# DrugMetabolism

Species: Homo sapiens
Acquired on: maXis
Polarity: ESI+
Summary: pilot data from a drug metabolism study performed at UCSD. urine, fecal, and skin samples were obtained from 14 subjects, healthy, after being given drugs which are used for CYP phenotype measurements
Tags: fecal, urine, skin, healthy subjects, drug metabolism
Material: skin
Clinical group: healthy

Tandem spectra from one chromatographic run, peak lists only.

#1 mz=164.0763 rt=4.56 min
105.0294/100.00
106.0324/11.49
164.0768/35.25

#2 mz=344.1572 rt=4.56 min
105.0291/13.54
163.0730/100.00
164.0762/10.52

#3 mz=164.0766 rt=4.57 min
105.0292/100.00
106.0325/13.33
164.0768/36.32

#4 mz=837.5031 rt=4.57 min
87.0396/1.16
89.0551/1.31
133.0826/3.38
166.0881/1.22
177.1103/3.16
199.1227/0.98
221.1370/1.44
232.1282/1.09
243.1513/0.99
247.2023/1.15
265.1647/0.93
291.2289/1.97
309.1905/1.21
804.4947/0.95
834.4910/3.45
835.0188/10.13
835.5204/10.23
837.5002/100.00

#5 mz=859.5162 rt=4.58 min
89.0537/2.31
121.0611/1.12
133.0825/4.13
177.1119/4.22
232.1275/1.01
243.1541/1.25
247.2049/1.49
291.2296/1.93
365.1324/1.06
683.9088/1.10
826.5074/1.12
827.0154/1.34
828.0031/1.03
856.4999/4.14
856.5687/1.69
857.0336/10.92
857.5297/9.22
859.5124/100.00

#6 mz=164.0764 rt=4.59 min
105.0291/100.00
106.0328/9.77
164.0766/34.13

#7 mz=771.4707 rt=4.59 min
89.0555/4.70
133.0822/8.03
155.0954/1.57
175.0934/1.42
177.1114/5.15
199.1262/1.78
221.1362/2.78
243.1507/1.52
247.2054/1.52
265.1648/2.27
291.2318/2.86
309.1895/1.32
335.2588/1.42
427.1084/1.36
768.4522/5.75
768.9757/10.49
769.4817/6.51
771.4610/100.00

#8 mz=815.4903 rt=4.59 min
89.0542/3.96
117.0882/2.13
131.0666/1.57
133.0824/5.42
155.0947/1.34
177.1095/4.06
188.1011/1.35
221.1386/3.48
265.1647/1.99
291.2331/2.57
292.2369/1.40
451.2330/1.29
782.9824/2.10
804.9815/1.61
812.4796/5.50
813.0043/11.93
813.5095/9.33
815.4855/100.00

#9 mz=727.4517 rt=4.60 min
87.0395/16.25
89.0547/52.30
131.0673/16.32
133.0831/100.00
155.0962/22.09
175.0952/19.03
177.1099/85.13
199.1220/30.08
221.1374/63.10
243.1531/33.96
247.2050/16.72
265.1644/26.91
287.1783/14.51
291.2320/43.17
335.2567/14.01
724.4250/38.71
724.9508/97.72
725.4579/84.96

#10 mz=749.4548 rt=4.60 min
89.0544/3.88
102.0632/1.29
133.0830/6.06
155.0961/2.54
177.1104/5.34
199.1250/2.94
210.1183/1.46
221.1374/3.07
243.1516/1.98
247.2027/1.81
265.1632/1.61
291.2311/3.50
292.2310/1.21
335.2545/1.23
746.4357/2.95
746.9658/8.75
747.4648/5.29
749.4479/100.00

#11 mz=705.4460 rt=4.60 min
365.1362/100.00
366.1398/20.97

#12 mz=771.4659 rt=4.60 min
85.0960/1.16
87.0389/1.38
89.0559/2.90
131.0658/1.42
133.0829/8.07
166.0912/2.44
175.0937/1.95
177.1091/4.70
199.1238/1.19
221.1371/1.96
232.1261/1.42
243.1546/2.33
291.2309/3.91
738.9536/1.42
768.4520/3.10
768.9778/11.37
769.4839/10.44
771.4604/100.00

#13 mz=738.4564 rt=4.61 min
89.0551/37.67
133.0822/100.00
166.0870/33.47
177.1102/50.67
188.1008/43.30
210.1142/27.06
232.1290/30.05
254.1428/34.65
276.1549/18.49
291.2288/46.29
292.2337/18.23
333.2118/18.40
333.7162/23.61
355.2317/17.37
451.2296/23.19
735.4191/31.75
735.4844/16.78
735.9236/31.75

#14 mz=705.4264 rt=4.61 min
89.0546/3.83
133.0829/6.40
177.1102/5.24
199.1244/3.08
221.1387/3.52
243.1504/2.66
265.1663/2.23
291.2315/2.80
365.1362/100.00
366.1394/17.92
702.4129/2.73
702.9397/10.25
703.4426/6.83
705.4224/94.92

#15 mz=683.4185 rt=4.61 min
89.0552/3.54
124.0774/1.72
133.0833/7.30
155.0949/1.97
177.1108/6.36
199.1233/1.94
221.1375/2.63
243.1525/1.82
247.2031/2.42
265.1623/1.59
291.2325/3.77
365.1381/1.44
366.1384/1.92
672.4142/1.38
680.3981/2.49
680.9243/5.39
681.4308/4.87
683.4085/100.00

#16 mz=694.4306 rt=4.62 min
89.0552/66.34
133.0833/100.00
166.0876/58.30
177.1098/60.83
188.1017/41.54
210.1153/41.12
232.1297/46.27
247.2083/40.66
254.1440/45.30
276.1538/34.73
291.2292/53.86
298.1692/22.08
407.2041/26.44
451.2304/48.80
495.2597/33.33
691.3961/69.07
691.8997/53.24
692.3965/25.75

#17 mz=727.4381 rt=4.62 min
85.0957/1.29
89.0552/3.07
131.0668/1.20
133.0840/5.05
175.0908/1.00
177.1099/4.80
199.1233/1.81
221.1367/2.98
243.1490/0.91
247.2025/1.42
265.1637/1.91
291.2341/2.22
694.9243/1.33
695.4413/1.06
724.4257/2.54
724.9554/10.31
725.4597/7.99
727.4347/100.00

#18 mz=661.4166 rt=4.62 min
87.0386/20.76
89.0548/52.64
121.0611/20.68
133.0822/100.00
146.0929/12.75
155.0974/32.75
165.0889/22.83
177.1105/70.74
199.1239/45.41
221.1371/45.66
243.1482/24.57
247.2033/31.43
265.1625/19.14
291.2315/40.38
365.1347/37.58
658.3858/39.45
658.9102/73.09
659.4191/71.47

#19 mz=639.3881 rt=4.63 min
89.0549/2.78
121.0618/1.32
133.0826/5.70
144.0722/0.83
155.0966/1.72
165.0881/1.31
177.1104/3.97
199.1244/2.15
221.1382/2.22
243.1513/1.57
247.2045/1.38
265.1646/1.13
291.2324/2.03
628.8942/0.85
636.3746/3.22
636.8999/3.97
637.4025/3.65
639.3826/100.00

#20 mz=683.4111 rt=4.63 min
89.0550/3.08
133.0828/5.54
144.0732/1.32
155.0966/1.55
175.0969/1.11
177.1117/3.50
199.1246/2.08
221.1358/2.87
243.1502/1.07
247.2033/1.14
265.1602/1.26
291.2297/2.03
366.1385/1.10
672.4178/1.35
680.3983/2.55
680.9277/6.50
681.4288/6.15
683.4086/100.00

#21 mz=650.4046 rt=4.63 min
89.0536/82.43
133.0821/100.00
144.0741/46.73
166.0886/59.28
177.1107/63.75
188.1017/60.21
232.1303/43.30
247.2048/41.41
291.2305/59.51
311.2003/46.49
337.1047/60.44
407.2039/46.61
451.2284/54.43
495.2592/38.33
646.8774/36.44
647.3647/83.74
647.4308/43.76
647.8714/41.18

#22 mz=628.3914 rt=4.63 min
89.0544/50.78
133.0831/100.00
144.0741/33.91
166.0885/29.10
177.1107/36.67
188.1013/34.81
210.1144/31.08
221.1364/18.49
232.1274/27.22
247.2050/25.29
254.1410/20.56
291.2287/32.62
311.2012/25.88
407.2030/24.15
495.2572/20.62
625.3591/43.60
625.8560/30.18
628.3826/19.85

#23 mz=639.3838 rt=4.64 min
89.0537/2.85
133.0832/4.68
155.0954/1.63
165.0887/1.09
177.1103/3.94
199.1243/1.26
209.1163/1.14
221.1373/2.64
243.1484/1.15
247.2057/1.09
265.1659/1.01
291.2292/2.22
339.1595/1.17
628.8903/1.11
636.3757/3.62
636.8970/4.28
637.4033/2.67
639.3823/100.00

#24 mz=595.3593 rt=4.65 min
87.0393/0.84
89.0546/3.28
121.0613/1.45
133.0821/5.58
155.0965/1.90
165.0878/0.98
168.1048/0.75
177.1104/5.33
199.1234/1.67
221.1384/2.55
243.1519/1.31
265.1647/0.84
291.2316/2.03
584.8675/0.77
592.3464/2.50
592.8591/2.80
593.3792/3.27
595.3564/100.00

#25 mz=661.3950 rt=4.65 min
89.0544/3.96
124.0782/1.51
133.0830/6.60
155.0975/1.47
165.0888/1.64
177.1094/3.98
199.1256/2.52
221.1375/1.66
232.1307/1.18
243.1518/1.68
265.1629/1.13
291.2323/2.86
365.1316/1.93
658.3864/3.21
658.9133/3.96
659.0560/1.38
659.3997/3.03
661.3956/100.00

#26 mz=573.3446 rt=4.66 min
89.0543/2.96
121.0610/2.69
124.0784/1.24
133.0826/4.21
165.0883/1.33
177.1090/4.06
199.1253/1.91
221.1377/2.58
247.2061/1.78
291.2338/1.80
562.8535/1.27
570.3364/4.10
570.6728/1.32
570.8340/2.20
570.8669/2.47
571.0057/1.57
571.3402/2.50
573.3435/100.00

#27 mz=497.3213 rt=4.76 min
85.0951/2.61
89.0549/7.24
113.1296/1.22
131.0688/1.07
133.0830/11.02
155.0959/2.26
177.1110/8.59
199.1243/1.50
221.1392/2.73
232.1289/1.21
257.2485/1.23
301.2745/1.32
327.1999/3.14
494.3118/3.78
494.8159/1.50
495.3176/2.55
495.3898/4.49
497.3201/100.00

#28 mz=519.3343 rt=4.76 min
517.3712/100.00
519.3326/38.04

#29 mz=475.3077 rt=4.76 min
133.0833/2.85
473.3457/100.00
475.3068/36.96

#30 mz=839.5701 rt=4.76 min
835.6255/0.88
837.5511/0.96
839.5696/100.00

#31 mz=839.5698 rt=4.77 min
835.6168/1.10
836.6176/0.65
837.5505/0.81
839.5704/100.00

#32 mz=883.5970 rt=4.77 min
879.6454/1.65
880.6324/0.63
883.5969/100.00

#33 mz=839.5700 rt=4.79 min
835.6194/0.90
839.5693/100.00

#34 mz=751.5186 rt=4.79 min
749.4975/0.87
751.5181/100.00

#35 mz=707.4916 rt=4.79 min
705.4711/0.99
707.4919/100.00

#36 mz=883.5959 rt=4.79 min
879.6423/0.95
880.6430/0.80
883.5961/100.00

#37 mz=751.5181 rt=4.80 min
751.5181/100.00

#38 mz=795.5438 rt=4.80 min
791.5948/0.74
795.5446/100.00

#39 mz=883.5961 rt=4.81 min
879.6473/1.03
880.6463/0.54
883.5957/100.00

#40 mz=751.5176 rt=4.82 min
751.5176/100.00

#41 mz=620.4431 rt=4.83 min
540.0065/2.82
620.4429/100.00

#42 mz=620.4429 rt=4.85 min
540.0049/1.88
620.4432/100.00

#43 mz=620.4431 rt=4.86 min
540.0067/2.14
620.4429/100.00

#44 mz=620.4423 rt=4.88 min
540.0062/2.24
620.4424/100.00

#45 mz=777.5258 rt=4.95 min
259.0338/2.25
355.2824/83.30
356.2845/23.94
389.1678/2.64
423.2512/2.03
445.2326/100.00
446.2366/21.19
447.2381/3.97

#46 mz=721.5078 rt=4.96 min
355.2768/0.70
718.4750/0.61
719.4226/0.54
719.4779/1.00
721.5072/100.00

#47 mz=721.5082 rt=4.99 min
337.1124/0.60
355.2787/0.60
718.5565/0.50
719.4875/0.79
721.5062/100.00

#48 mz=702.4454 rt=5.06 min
89.0532/1.86
133.0829/6.84
177.1107/5.99
188.1023/2.21
199.1247/2.37
210.1193/2.14
254.1428/1.73
265.1631/2.14
283.2618/4.35
365.1367/3.06
619.4379/5.48
620.4453/3.78
699.3817/1.92
699.5239/3.06
699.9679/5.52
700.4077/1.70
700.4648/3.28
702.4432/100.00

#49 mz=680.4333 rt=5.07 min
133.0829/2.57
337.1053/8.54
338.1087/2.32
365.1358/11.32
366.1393/4.61
677.3510/63.23
677.4814/100.00
677.9520/7.14
678.3535/28.66
678.4835/38.50
680.4322/85.01

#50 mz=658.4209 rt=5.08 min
89.0545/2.90
133.0829/2.30
134.0877/1.07
188.1019/1.04
188.1281/0.92
221.1378/2.11
353.2123/0.89
575.4172/6.93
576.4181/1.73
648.4307/1.25
655.3572/1.73
655.4129/1.26
655.4475/1.07
655.4940/1.57
655.6852/1.33
655.9425/4.81
656.4439/4.84
658.4201/100.00

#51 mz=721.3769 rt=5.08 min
144.0759/1.06
187.1406/1.06
337.1057/2.21
369.2940/1.65
407.1788/3.37
459.2989/1.09
540.4351/1.12
601.4472/1.84
619.4318/1.93
620.4366/1.40
641.4827/2.84
660.3387/1.18
717.4408/1.12
717.4806/1.31
718.4630/2.84
719.4329/4.99
719.4891/5.21
721.3784/100.00

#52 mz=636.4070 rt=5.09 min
89.0552/1.90
133.0831/3.17
177.1087/2.41
221.1368/1.29
633.3246/3.07
633.4561/61.96
633.9267/3.05
634.4574/26.88
636.4062/100.00

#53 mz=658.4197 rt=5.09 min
89.0546/2.45
117.0846/1.98
124.0748/4.08
133.0801/3.22
144.0743/1.83
177.1091/3.04
188.1016/2.25
221.1400/2.48
232.1205/2.10
254.1441/2.81
459.2903/1.98
575.4099/3.28
576.4161/1.77
655.4037/4.23
655.4623/2.16
655.9431/7.01
656.4390/3.90
658.4194/100.00

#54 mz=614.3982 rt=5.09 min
85.0951/0.68
89.0543/3.59
133.0814/4.89
155.0953/1.28
177.1046/2.51
188.1039/1.06
221.1397/1.15
232.1271/0.88
285.2771/1.18
286.2151/0.73
603.3962/0.94
611.4694/2.19
611.6035/0.69
611.9169/3.23
612.3668/0.93
612.4191/3.50
612.4709/0.86
614.3925/100.00

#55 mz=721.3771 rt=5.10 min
89.0583/4.53
133.0843/5.81
419.3218/2.49
601.4279/4.15
603.4301/2.64
619.4515/2.57
641.4711/3.40
703.4238/2.49
705.4952/2.49
709.0807/3.47
717.4472/2.64
717.5082/3.17
718.4055/2.94
718.4508/3.78
718.5126/5.06
719.4341/14.64
719.4884/10.49
721.3793/100.00

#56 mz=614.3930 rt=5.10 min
89.0549/1.23
133.0821/3.09
144.0720/0.63
177.1118/1.09
199.1223/0.87
221.1339/1.10
232.1254/0.81
254.1406/0.88
308.2292/0.73
415.2605/0.55
603.4016/1.37
603.9045/1.32
611.3840/1.77
611.4724/0.79
611.6555/0.56
611.9149/4.05
612.4175/2.70
614.3922/100.00

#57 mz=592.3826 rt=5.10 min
89.0541/1.23
133.0819/3.38
177.1098/3.62
243.1531/1.13
581.8880/1.61
589.4280/55.22
590.4310/21.53
592.3787/100.00

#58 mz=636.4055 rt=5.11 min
133.0865/3.40
144.0740/2.05
210.1168/3.17
254.1441/2.61
325.1963/3.47
337.1042/7.32
633.3454/2.76
633.4543/100.00
633.9245/6.76
634.3815/2.58
634.4551/53.81
636.4043/93.26

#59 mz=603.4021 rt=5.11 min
85.0954/23.53
89.0555/65.16
133.0837/85.73
166.0881/62.73
177.1104/95.57
210.1142/36.75
221.1353/24.51
254.1431/40.67
291.2282/24.51
333.1969/25.49
445.3658/22.55
451.2647/24.51
570.3638/43.12
600.3658/73.51
600.8876/57.84
601.3755/100.00
601.4352/83.77
601.8749/32.35

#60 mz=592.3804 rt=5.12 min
89.0528/1.46
133.0826/2.61
177.1104/0.91
210.1171/0.78
221.1381/0.97
232.1259/0.89
581.3875/1.77
581.8893/0.89
589.4288/30.98
589.8998/3.02
590.4282/13.10
592.3798/100.00

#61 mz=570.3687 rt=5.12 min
89.0548/1.65
97.0963/0.87
131.0700/0.61
133.0838/2.08
155.0932/1.07
166.0874/0.66
177.1106/1.19
188.0993/1.30
221.1368/0.98
298.1718/0.69
329.3074/0.97
333.1885/0.58
559.8779/1.17
567.3157/0.88
567.8892/1.51
568.3954/1.82
568.4498/0.66
570.3663/100.00

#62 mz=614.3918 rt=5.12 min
89.0541/6.37
123.1121/1.70
133.0826/1.85
144.0772/2.38
146.0907/1.70
166.0883/3.11
177.1105/4.28
265.1655/2.82
309.3714/2.09
375.7914/1.90
570.8719/3.26
611.3396/2.14
611.4081/4.81
611.4689/2.19
611.9144/4.96
612.4033/3.01
612.4760/1.85
614.3928/100.00

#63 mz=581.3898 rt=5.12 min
89.0538/41.02
113.1301/12.96
133.0800/26.20
166.0853/18.52
177.1142/28.83
188.1027/12.96
210.1169/24.34
232.1344/12.96
254.1405/20.90
333.1947/16.66
371.2326/17.20
377.2116/30.69
398.3523/24.60
443.2883/14.55
578.3574/69.34
578.8494/17.46
579.3882/100.00
579.8534/17.72

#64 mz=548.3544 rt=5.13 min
85.0968/0.54
87.0373/0.53
89.0539/1.30
124.0780/0.67
133.0824/2.19
166.0876/0.90
177.1151/1.10
210.1134/0.67
221.1372/0.88
254.1397/0.52
265.1689/0.54
537.3619/1.24
537.8705/0.63
545.4024/18.62
545.8718/0.96
546.4059/7.15
548.3533/100.00

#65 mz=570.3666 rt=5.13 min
89.0553/1.75
133.0840/1.56
144.0725/0.96
166.0876/1.62
177.1141/1.15
188.0902/0.70
232.1306/0.95
254.1405/0.64
284.9901/0.63
555.7128/0.63
559.3792/2.04
559.8773/1.90
567.3152/1.20
567.3980/0.63
567.4514/0.82
568.3907/1.50
568.4483/0.75
570.3664/100.00

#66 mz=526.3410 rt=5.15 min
89.0555/0.68
133.0820/1.97
155.0963/0.87
177.1112/1.64
178.1118/0.55
199.1211/0.52
210.1151/0.74
221.1405/0.56
232.1302/1.10
417.7372/0.58
515.3527/0.88
515.8558/1.26
523.3373/0.50
523.8570/0.60
524.3591/0.76
524.8397/0.53
526.3404/100.00

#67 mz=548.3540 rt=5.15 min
85.0954/0.69
89.0557/0.66
133.0814/1.07
144.0753/0.64
177.1116/1.67
188.0989/0.67
197.2235/0.69
232.1277/0.90
308.7328/1.04
330.2499/0.83
337.0977/1.12
439.2549/1.14
532.1372/0.78
537.8638/0.72
545.4014/31.49
545.8754/1.24
546.4064/10.08
548.3550/100.00

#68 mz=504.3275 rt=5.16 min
89.0525/0.89
99.1135/0.51
124.0777/0.74
127.1439/0.58
133.0834/2.09
166.0873/1.37
177.1105/1.38
188.1019/1.05
199.1230/0.59
254.1400/0.52
276.1580/0.61
395.2206/0.90
493.8366/1.24
501.3755/9.32
502.3782/5.64
504.3278/100.00

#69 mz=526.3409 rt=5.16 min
89.0531/1.45
127.1397/0.89
133.0863/1.33
166.0867/1.10
188.0987/1.52
195.0876/0.91
210.1111/1.82
221.1409/1.15
337.2138/0.89
509.3212/1.05
512.6888/0.98
515.3602/1.61
522.4854/0.98
523.3425/1.47
523.4166/0.96
523.9006/0.98
524.3525/3.69
526.3401/100.00

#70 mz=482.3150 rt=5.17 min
80.0503/1.06
89.0557/3.82
133.0820/2.27
155.1023/0.91
175.0959/0.98
177.1081/2.64
188.1010/0.74
199.1247/0.92
207.0979/0.94
210.1152/1.24
221.1111/2.62
222.1203/0.86
283.1746/0.81
373.2102/0.78
471.3199/1.20
479.3274/1.89
479.7982/1.31
482.3140/100.00

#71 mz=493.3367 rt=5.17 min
89.0554/32.89
133.0829/33.86
142.0932/7.04
144.0723/19.37
166.0835/10.37
177.1117/27.59
188.0913/8.22
211.0950/16.83
212.0937/9.39
285.2800/11.74
333.1918/10.57
377.2086/12.52
437.3357/6.85
439.1972/11.35
490.2969/9.39
491.2395/6.85
491.3275/48.93
493.3320/100.00

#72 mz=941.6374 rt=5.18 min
222.1448/0.66
420.1723/0.61
465.3235/0.87
475.3253/0.50
491.3347/0.68
504.3286/0.50
604.3384/0.50
835.4831/0.66
937.5626/0.66
937.5987/0.63
937.6851/2.64
938.5352/0.63
938.6370/0.54
938.6887/0.61
939.5590/0.94
939.6096/1.14
939.6670/0.60
941.6383/100.00

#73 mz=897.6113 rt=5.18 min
893.5222/0.51
893.6557/1.04
894.5811/0.61
894.6455/1.04
895.5915/0.72
897.6123/100.00

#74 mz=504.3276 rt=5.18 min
89.0521/2.50
188.1035/1.40
199.1301/1.40
211.0990/2.15
243.1550/1.35
264.2022/1.45
279.1589/1.50
291.1740/1.60
308.2230/1.60
337.3121/1.50
374.2391/1.65
397.2324/2.15
428.3218/1.35
465.2908/1.75
493.3209/1.55
501.3743/43.99
502.3830/13.96
504.3278/100.00
